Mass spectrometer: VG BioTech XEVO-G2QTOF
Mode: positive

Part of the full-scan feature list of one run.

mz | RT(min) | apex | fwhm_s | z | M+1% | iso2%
867.838 | 0.76 | 4.7e2 | 2 | - | - | -
854.845 | 0.76 | 4.5e2 | 3 | 2 | 55 | -
697.884 | 0.76 | 4.4e2 | 1 | - | - | -
696.882 | 0.76 | 4.3e2 | 1 | - | - | -
316.947 | 0.76 | 3.4e2 | 1 | - | - | -
357.934 | 0.76 | 3.4e2 | 1 | - | - | -
740.866 | 0.76 | 3.4e2 | 1 | 2 | 76 | -
726.872 | 0.76 | 7.4e2 | 3 | - | - | -
840.848 | 0.76 | 7.1e2 | 2 | - | - | -
927.829 | 0.76 | 4.8e2 | 1 | - | - | -
756.854 | 0.76 | 4.6e2 | 2 | - | - | -
74.032 | 0.76 | 4.2e2 | 4 | - | - | -
867.849 | 0.76 | 3.6e2 | 1 | - | - | -
585.898 | 0.76 | 8.6e2 | 3 | - | - | -
754.875 | 0.76 | 6.4e2 | 1 | - | - | -
499.908 | 0.76 | 6.0e2 | 4 | - | - | -
725.872 | 0.76 | 5.6e2 | 2 | - | - | -
314.958 | 0.76 | 5.6e2 | 1 | - | - | -
469.911 | 0.76 | 4.6e2 | 2 | - | - | -
1040.821 | 0.76 | 4.4e2 | 2 | 1 | 87 | -
127.025 | 0.76 | 3.2e2 | 1 | - | - | -
355.935 | 0.76 | 6.3e2 | 2 | - | - | -
316.951 | 0.76 | 5.4e2 | 3 | - | - | -
984.831 | 0.76 | 5.3e2 | 1 | - | - | -
753.863 | 0.76 | 5.2e2 | 1 | - | - | -
423.958 | 0.76 | 4.6e2 | 2 | - | - | -
242.951 | 0.76 | 4.0e2 | 2 | - | - | -
272.950 | 0.76 | 4.0e2 | 1 | - | - | -
854.351 | 0.76 | 4.0e2 | 2 | 1 | 62 | -
70.979 | 0.76 | 3.5e2 | 1 | - | - | -
841.348 | 0.76 | 3.5e2 | 2 | - | - | -
241.950 | 0.76 | 3.5e2 | 1 | - | - | -
604.859 | 0.76 | 3.2e2 | 2 | - | - | -
1098.804 | 0.76 | 3.2e2 | 2 | - | - | -
899.836 | 0.76 | 3.1e2 | 2 | - | - | -
868.848 | 0.76 | 7.2e2 | 3 | - | - | -
898.853 | 0.76 | 4.7e2 | 1 | - | - | -
309.975 | 0.76 | 4.7e2 | 1 | - | - | -
811.852 | 0.76 | 4.6e2 | 2 | - | - | -
500.902 | 0.76 | 3.8e2 | 1 | - | - | -
810.845 | 0.76 | 3.7e2 | 1 | - | - | -
798.362 | 0.76 | 3.5e2 | 2 | - | - | -
497.910 | 0.76 | 8.6e2 | 2 | - | - | -
158.013 | 0.76 | 6.5e2 | 2 | - | - | -
425.948 | 0.76 | 4.3e2 | 1 | - | - | -
614.871 | 0.76 | 4.2e2 | 1 | - | - | -
413.913 | 0.76 | 4.0e2 | 1 | - | - | -
696.864 | 0.76 | 3.9e2 | 1 | - | - | -
757.860 | 0.76 | 3.3e2 | 1 | - | - | -
969.325 | 0.76 | 3.3e2 | 1 | - | - | -
927.350 | 0.76 | 3.1e2 | 3 | 2 | 121 | -
812.854 | 0.77 | 6.5e2 | 2 | 1 | 51 | -
841.854 | 0.77 | 4.8e2 | 1 | 1 | 74 | -
727.865 | 0.77 | 4.7e2 | 3 | - | - | -
337.970 | 0.77 | 4.3e2 | 2 | - | - | -
267.012 | 0.77 | 4.3e2 | 3 | - | - | -
982.819 | 0.77 | 4.1e2 | 1 | - | - | -
539.886 | 0.77 | 4.0e2 | 1 | - | - | -
911.836 | 0.77 | 3.9e2 | 1 | - | - | -
898.334 | 0.77 | 3.7e2 | 1 | - | - | -
784.855 | 0.77 | 3.7e2 | 1 | - | - | -
1012.828 | 0.77 | 3.5e2 | 1 | 1 | 59 | -
683.880 | 0.77 | 3.4e2 | 2 | - | - | -
925.847 | 0.77 | 3.1e2 | 1 | - | - | -
525.917 | 0.77 | 8.2e2 | 3 | - | - | -
755.865 | 0.77 | 7.5e2 | 3 | - | - | -
754.856 | 0.77 | 7.3e2 | 1 | - | - | -
157.017 | 0.77 | 6.8e2 | 1 | - | - | -
871.849 | 0.77 | 5.2e2 | 1 | 1 | 34 | -
753.873 | 0.77 | 4.7e2 | 1 | - | - | -
315.954 | 0.77 | 4.6e2 | 1 | - | - | -
583.397 | 0.77 | 4.5e2 | 1 | - | - | -
870.346 | 0.77 | 4.4e2 | 4 | - | - | -
724.866 | 0.77 | 3.7e2 | 2 | - | - | -
536.893 | 0.77 | 3.2e2 | 2 | - | - | -
670.880 | 0.77 | 3.1e2 | 2 | - | - | -
928.331 | 0.77 | 3.1e2 | 2 | - | - | -
697.878 | 0.77 | 6.9e2 | 1 | 2 | 44 | -
643.910 | 0.77 | 5.0e2 | 2 | - | - | -
355.928 | 0.77 | 4.7e2 | 1 | - | - | -
230.965 | 0.77 | 3.4e2 | 2 | - | - | -
498.892 | 0.77 | 3.1e2 | 1 | - | - | -
228.968 | 0.77 | 7.5e2 | 2 | - | - | -
100.024 | 0.77 | 6.8e2 | 2 | - | - | -
106.004 | 0.77 | 6.7e2 | 3 | - | - | -
868.828 | 0.77 | 6.5e2 | 1 | - | - | -
586.890 | 0.77 | 5.0e2 | 2 | - | - | -
584.393 | 0.77 | 4.5e2 | 1 | - | - | -
855.342 | 0.77 | 4.0e2 | 3 | 2 | 100 | -
425.956 | 0.77 | 3.5e2 | 1 | - | - | -
470.929 | 0.77 | 3.2e2 | 1 | - | - | -
472.910 | 0.77 | 3.1e2 | 1 | - | - | -
468.914 | 0.77 | 8.1e2 | 4 | - | - | -
698.869 | 0.77 | 6.2e2 | 1 | - | - | -
240.952 | 0.77 | 6.1e2 | 3 | - | - | -
756.869 | 0.77 | 5.3e2 | 2 | - | - | -
140.962 | 0.77 | 4.8e2 | 4 | - | - | -
586.884 | 0.77 | 4.2e2 | 2 | - | - | -
536.884 | 0.77 | 4.0e2 | 1 | - | - | -
424.957 | 0.77 | 3.7e2 | 1 | - | - | -
